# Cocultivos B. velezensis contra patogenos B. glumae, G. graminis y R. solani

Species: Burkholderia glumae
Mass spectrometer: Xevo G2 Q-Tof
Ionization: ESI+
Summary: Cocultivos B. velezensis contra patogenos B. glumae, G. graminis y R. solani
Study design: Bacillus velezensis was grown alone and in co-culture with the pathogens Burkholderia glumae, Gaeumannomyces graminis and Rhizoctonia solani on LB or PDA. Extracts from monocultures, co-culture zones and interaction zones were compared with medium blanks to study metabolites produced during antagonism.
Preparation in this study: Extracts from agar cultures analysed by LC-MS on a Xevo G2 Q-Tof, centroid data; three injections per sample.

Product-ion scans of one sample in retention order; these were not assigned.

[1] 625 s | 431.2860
149.0280 , 349 / 252.0685 , 71 / 266.0894 , 99 / 274.0711 , 70 / 286.0306 , 64 / 287.1674 , 298 / 300.0491 , 80 / 301.0551 , 53 / 302.0628 , 59 / 431.2843 , 1000

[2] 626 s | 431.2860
149.0279 , 496 / 172.0596 , 96 / 252.0687 , 121 / 266.0856 , 223 / 274.0668 , 194 / 286.0338 , 159 / 287.1663 , 391 / 300.0454 , 98 / 302.0573 , 127 / 431.2840 , 1000

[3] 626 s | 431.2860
149.0267 , 920 / 238.0945 , 70 / 258.0373 , 96 / 266.0881 , 257 / 274.0688 , 104 / 286.0310 , 126 / 287.1687 , 442 / 301.0530 , 96 / 302.0653 , 134 / 431.2853 , 1000

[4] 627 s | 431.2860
122.0637 , 81 / 149.0268 , 596 / 238.0896 , 138 / 266.0894 , 107 / 287.1771 , 361 / 300.0563 , 99 / 301.0562 , 116 / 302.0640 , 241 / 330.1045 , 182 / 431.2886 , 1000

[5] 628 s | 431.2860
120.9816 , 111 / 149.0261 , 549 / 229.1239 , 83 / 238.0927 , 115 / 252.0719 , 105 / 258.0384 , 101 / 286.0345 , 89 / 287.1670 , 197 / 302.0740 , 119 / 431.2830 , 1000

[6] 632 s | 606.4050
119.0903 , 33 / 183.0242 , 15 / 193.0906 , 27 / 283.2744 , 92 / 301.2656 , 25 / 472.3538 , 20 / 572.4308 , 19 / 583.7878 , 17 / 600.1371 , 13 / 606.4056 , 1000

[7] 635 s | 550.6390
111.0482 , 9 / 191.1875 , 7 / 298.3534 , 162 / 299.3383 , 16 / 299.3581 , 22 / 550.6398 , 1000

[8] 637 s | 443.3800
81.0727 , 598 / 83.0892 , 737 / 93.0734 , 852 / 95.0890 , 850 / 97.0682 , 540 / 97.1046 , 842 / 107.0891 , 1000 / 121.1048 , 913 / 135.1210 , 582 / 163.1529 , 815

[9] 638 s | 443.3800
81.0729 , 595 / 83.0896 , 648 / 93.0739 , 699 / 95.0886 , 765 / 97.0687 , 408 / 97.1053 , 878 / 107.0895 , 921 / 121.1054 , 1000 / 135.1210 , 578 / 163.1530 , 857

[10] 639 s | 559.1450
105.0600 , 11 / 337.0694 , 7 / 553.3127 , 9 / 559.1439 , 1000

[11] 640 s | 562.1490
109.1108 , 22 / 133.0891 , 23 / 143.0842 , 49 / 215.1600 , 29 / 254.2511 , 23 / 283.2722 , 29 / 298.2847 , 23 / 316.1649 , 21 / 550.3030 , 23 / 562.1426 , 1000

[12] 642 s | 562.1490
95.0897 , 65 / 97.1032 , 51 / 107.0881 , 65 / 111.0708 , 68 / 141.1000 , 55 / 162.1015 , 65 / 176.0674 , 112 / 370.2132 , 72 / 485.4172 , 55 / 562.1423 , 1000

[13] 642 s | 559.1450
111.1213 , 14 / 148.0146 , 23 / 207.0372 , 11 / 269.1221 , 10 / 289.1686 , 24 / 356.2595 , 20 / 450.7585 , 19 / 501.3582 , 11 / 548.4020 , 10 / 559.1442 , 1000

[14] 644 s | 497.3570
148.0824 , 200 / 160.9937 , 187 / 203.1824 , 234 / 257.1653 , 193 / 278.8957 , 300 / 291.1320 , 240 / 391.3408 , 187 / 443.2748 , 320 / 484.3012 , 200 / 497.3617 , 1000

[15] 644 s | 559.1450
89.0616 , 49 / 105.0720 , 31 / 249.9155 , 24 / 298.2902 , 22 / 332.3284 , 21 / 501.3915 , 52 / 502.3799 , 97 / 502.4071 , 37 / 505.3487 , 26 / 559.1437 , 1000

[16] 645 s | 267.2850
71.0616 , 1000 / 72.0698 , 59 / 85.1031 , 61 / 91.0504 , 148 / 104.0600 , 52 / 105.9618 , 115 / 124.0915 , 49 / 133.1042 , 84 / 189.9974 , 113 / 267.2847 , 133

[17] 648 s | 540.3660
197.1034 , 38 / 270.2525 , 43 / 283.2753 , 33 / 294.3143 , 47 / 297.2715 , 32 / 300.0970 , 31 / 388.1071 , 29 / 464.2624 , 62 / 499.3721 , 57 / 540.3669 , 1000

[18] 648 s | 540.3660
95.0862 , 72 / 263.0979 , 58 / 266.3047 , 72 / 267.1188 , 57 / 349.2286 , 54 / 390.0828 , 47 / 442.4313 , 47 / 467.3514 , 48 / 503.3161 , 52 / 540.3631 , 1000

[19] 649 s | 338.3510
69.0732 , 595 / 79.0574 , 522 / 81.0733 , 598 / 83.0891 , 927 / 93.0736 , 1000 / 95.0890 , 909 / 97.0682 , 621 / 97.1044 , 867 / 107.0893 , 427 / 135.1216 , 381

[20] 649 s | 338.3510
69.0728 , 513 / 79.0583 , 679 / 81.0722 , 636 / 83.0888 , 1000 / 93.0736 , 727 / 95.0901 , 924 / 97.0680 , 509 / 97.1047 , 595 / 107.0890 , 811 / 109.1055 , 425

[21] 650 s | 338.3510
69.0736 , 583 / 79.0569 , 544 / 81.0734 , 701 / 83.0880 , 1000 / 93.0738 , 727 / 95.0898 , 708 / 97.0681 , 425 / 97.1043 , 798 / 107.0888 , 405 / 121.1052 , 607

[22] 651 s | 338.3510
69.0731 , 539 / 81.0742 , 505 / 83.0894 , 785 / 93.0737 , 722 / 95.0887 , 635 / 97.1046 , 1000 / 100.0802 , 315 / 107.0891 , 616 / 109.1053 , 346 / 121.1050 , 385

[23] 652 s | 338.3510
69.0732 , 422 / 81.0727 , 633 / 83.0888 , 1000 / 93.0739 , 901 / 95.0901 , 797 / 97.0686 , 417 / 97.1043 , 756 / 107.0900 , 449 / 111.0845 , 375 / 135.1215 , 353

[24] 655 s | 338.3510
69.0731 , 450 / 79.0562 , 358 / 81.0739 , 431 / 83.0883 , 1000 / 91.0560 , 340 / 93.0725 , 497 / 95.0899 , 838 / 97.0682 , 634 / 97.1055 , 747 / 107.0884 , 393

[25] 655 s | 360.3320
73.0510 , 104 / 77.0429 , 90 / 82.0703 , 119 / 88.0246 , 1000 / 95.0867 , 93 / 99.0972 , 82 / 116.0566 , 499 / 121.0794 , 534 / 136.0272 , 101 / 153.0795 , 79

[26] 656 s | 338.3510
69.0734 , 514 / 79.0574 , 724 / 81.0729 , 704 / 83.0894 , 1000 / 93.0734 , 604 / 95.0889 , 734 / 97.0686 , 452 / 97.1045 , 677 / 107.0895 , 574 / 121.1055 , 501

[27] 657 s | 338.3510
69.0737 , 688 / 81.0742 , 501 / 83.0881 , 1000 / 93.0740 , 796 / 95.0885 , 900 / 97.0675 , 527 / 97.1049 , 582 / 107.0886 , 476 / 109.1044 , 478 / 121.1051 , 558

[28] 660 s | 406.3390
151.0930 , 243 / 159.0349 , 142 / 161.0654 , 253 / 161.1368 , 218 / 169.1036 , 263 / 248.2038 , 140 / 360.3295 , 1000 / 361.2175 , 179 / 361.3315 , 331 / 362.3406 , 157

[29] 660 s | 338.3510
69.0722 , 840 / 79.0581 , 477 / 81.0732 , 651 / 83.0897 , 912 / 93.0741 , 546 / 95.0890 , 1000 / 97.1059 , 715 / 107.0885 , 436 / 109.1035 , 410 / 121.1038 , 719

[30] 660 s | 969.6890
969.6860 , 1000
